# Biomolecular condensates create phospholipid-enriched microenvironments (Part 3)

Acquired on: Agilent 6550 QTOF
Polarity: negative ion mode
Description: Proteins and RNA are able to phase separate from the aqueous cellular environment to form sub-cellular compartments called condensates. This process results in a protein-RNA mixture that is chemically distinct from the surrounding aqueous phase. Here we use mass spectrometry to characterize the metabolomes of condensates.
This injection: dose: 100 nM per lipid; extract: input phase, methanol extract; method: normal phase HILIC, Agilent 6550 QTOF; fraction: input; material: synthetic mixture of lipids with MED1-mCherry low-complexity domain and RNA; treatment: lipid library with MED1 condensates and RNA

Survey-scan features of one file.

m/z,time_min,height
220.887,0.88,7.1e4
420.881,0.88,5.5e4
342.944,0.88,4.8e4
299.946,0.89,4.8e6
300.941,0.89,4.2e6
280.953,0.89,1.2e6
294.951,0.89,1.5e5
398.899,0.89,1.2e5
198.905,0.89,1.1e5
658.925,0.89,8.7e4
293.179,0.89,5.4e4
314.938,0.89,5.3e4
400.896,0.89,4.6e4
890.983,0.89,4.5e4
415.926,0.91,5.7e5
598.893,0.91,3.1e5
417.923,0.91,2.2e5
215.932,0.91,1.0e5
443.952,0.91,8.8e4
200.903,0.91,7.2e4
643.948,0.91,6.9e4
217.929,0.91,6.6e4
222.885,0.91,4.5e4
615.920,0.93,2.6e6
260.946,0.93,5.1e4
265.148,0.94,4.1e5
297.222,0.98,9.3e4
535.913,0.98,6.4e4
341.200,0.99,5.6e4
298.949,1.01,2.5e7
557.238,1.03,1.5e5
311.169,1.04,2.3e6
325.185,1.04,1.9e6
339.200,1.04,1.1e6
297.153,1.04,8.1e5
435.957,1.04,3.9e5
637.359,1.04,1.1e5
651.375,1.04,9.6e4
623.343,1.04,8.3e4
417.210,1.04,7.1e4
489.277,1.04,5.7e4
665.390,1.04,5.0e4
213.964,1.06,6.3e4
212.980,1.08,6.6e4
168.990,1.09,1.5e5
161.914,1.16,2.2e5
207.012,1.16,1.1e5
146.966,1.16,6.1e4
248.974,1.18,1.5e6
110.976,1.18,5.1e5
473.282,1.18,1.3e5
162.982,1.18,1.0e5
309.101,1.18,8.1e4
178.844,1.18,7.0e4
180.842,1.18,6.4e4
118.993,1.18,4.7e4
485.283,1.19,3.2e6
133.992,1.19,1.2e6
112.986,1.19,1.1e6
171.012,1.19,4.7e5
185.028,1.19,4.0e5
68.996,1.19,1.8e5
169.017,1.19,1.1e5
144.992,1.19,7.5e4
80.965,1.19,7.1e4
154.064,1.19,6.4e4
155.002,1.19,5.0e4
201.040,1.19,4.9e4
174.005,1.19,4.8e4
426.082,1.21,1.2e6
463.100,1.21,2.6e5
477.117,1.21,1.8e5
182.980,1.21,5.9e4
461.107,1.21,5.0e4
326.030,1.23,3.1e5
777.372,1.23,2.4e5
499.101,1.23,6.0e4
603.259,1.24,7.4e5
617.274,1.24,6.0e5
403.066,1.24,6.0e5
631.290,1.24,3.2e5
589.243,1.24,2.7e5
605.155,1.24,2.3e5
200.990,1.24,1.8e5
349.096,1.24,1.5e5
493.080,1.24,1.2e5
391.008,1.24,1.1e5
216.967,1.24,7.0e4
417.073,1.24,6.7e4
639.091,1.24,5.3e4
342.003,1.24,4.8e4
134.895,1.26,3.9e5
136.892,1.26,1.5e5
139.004,1.26,1.0e5
153.869,1.27,9.5e4
155.866,1.27,7.1e4
636.276,1.29,7.2e4
681.267,1.29,6.5e4
608.245,1.29,5.6e4
709.298,1.29,5.4e4
